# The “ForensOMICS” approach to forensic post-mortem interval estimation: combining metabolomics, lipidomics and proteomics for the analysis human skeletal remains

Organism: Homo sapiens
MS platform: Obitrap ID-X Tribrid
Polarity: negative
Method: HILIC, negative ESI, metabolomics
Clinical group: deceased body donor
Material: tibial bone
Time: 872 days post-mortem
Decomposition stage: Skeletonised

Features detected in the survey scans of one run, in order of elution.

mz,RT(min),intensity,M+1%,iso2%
720.490,3.18,1.7e5,-,-
423.307,3.18,1.5e5,-,-
635.472,3.18,1.5e5,35,-
370.273,3.18,1.4e5,22,-
1045.574,3.18,1.4e5,80,66
485.315,3.18,8.6e4,-,-
654.457,3.18,8.3e4,-,-
514.337,3.18,7.0e4,-,-
713.610,3.18,6.6e4,66,-
530.368,3.18,6.3e4,-,-
723.478,3.18,6.0e4,-,-
1095.825,3.18,5.4e4,93,-
807.582,3.18,5.2e4,-,-
486.319,3.18,4.9e4,-,-
490.294,3.18,4.7e4,-,-
658.431,3.18,4.7e4,-,-
582.878,3.18,4.7e4,-,-
549.450,3.19,2.3e5,40,-
991.800,3.19,2.1e5,60,24
737.504,3.19,8.7e4,-,-
1055.603,3.19,7.3e4,65,-
559.345,3.19,6.2e4,49,-
574.453,3.19,5.9e4,-,-
466.328,3.19,5.8e4,-,-
727.475,3.19,5.6e4,-,-
503.456,3.19,5.6e4,54,-
791.619,3.19,4.7e4,56,-
574.481,3.19,4.7e4,-,-
687.594,3.20,1.9e5,47,19
540.371,3.20,1.3e5,47,-
517.388,3.20,7.4e4,-,-
801.680,3.20,7.4e4,64,-
759.634,3.20,4.7e4,60,-
961.575,3.21,1.5e5,63,-
477.357,3.21,1.4e5,38,-
490.316,3.21,1.3e5,-,-
1121.559,3.21,9.1e4,60,-
1075.570,3.21,8.5e4,62,37
1011.589,3.22,2.6e5,75,45
614.444,3.22,7.1e4,-,-
413.325,3.22,6.5e4,-,-
1023.587,3.23,2.7e5,-,-
739.519,3.23,2.2e5,47,16
1017.816,3.23,1.7e5,58,-
1021.618,3.23,1.5e5,59,-
1127.639,3.23,1.3e5,75,-
609.482,3.23,8.6e4,49,-
611.323,3.23,7.6e4,-,-
756.510,3.23,6.0e4,-,-
853.496,3.23,5.1e4,51,-
746.505,3.24,1.4e5,57,-
729.491,3.24,1.1e5,45,43
396.289,3.24,6.2e4,-,-
1043.831,3.24,5.4e4,-,-
511.331,3.24,5.1e4,-,-
661.487,3.25,9.1e4,31,-
573.202,3.25,8.9e4,-,-
533.422,3.25,8.9e4,44,-
1183.878,3.25,7.5e4,79,-
1051.603,3.25,5.9e4,-,-
775.481,3.25,2.0e5,45,-
1174.621,3.25,9.0e4,-,-
571.204,3.25,6.8e4,40,-
853.656,3.25,5.1e4,61,-
507.349,3.25,5.0e4,-,-
1034.604,3.27,2.8e5,43,14
1155.625,3.27,2.3e5,70,35
1024.068,3.27,1.3e5,72,-
618.464,3.27,6.3e4,-,-
559.398,3.28,2.7e5,46,10
724.403,3.28,9.5e4,32,-
367.320,3.28,6.7e4,31,-
766.485,3.28,6.3e4,-,-
751.556,3.28,5.2e4,52,-
656.415,3.29,2.1e5,32,-
1031.831,3.29,1.8e5,-,-
558.459,3.29,1.7e5,-,-
1171.878,3.29,1.6e5,76,34
973.597,3.29,1.4e5,50,-
1059.591,3.29,1.2e5,-,-
591.428,3.29,6.3e4,-,-
677.432,3.29,5.6e4,-,-
807.476,3.30,6.8e4,-,-
861.559,3.30,4.9e4,-,-
1059.862,3.31,7.1e4,61,-
943.670,3.31,5.0e4,81,-
1069.617,3.32,8.9e4,52,-
1049.842,3.32,7.5e4,57,-
1071.589,3.33,9.5e4,56,35
635.414,3.33,9.4e4,-,-
1060.593,3.33,9.2e4,69,-
455.351,3.33,8.0e4,-,-
1050.601,3.33,7.3e4,-,-
1003.064,3.33,7.3e4,75,-
751.519,3.33,7.0e4,-,-
683.421,3.33,6.3e4,-,-
1081.620,3.33,6.1e4,46,-
1131.920,3.33,6.0e4,-,-
633.340,3.33,5.5e4,-,-
532.472,3.33,5.1e4,-,-
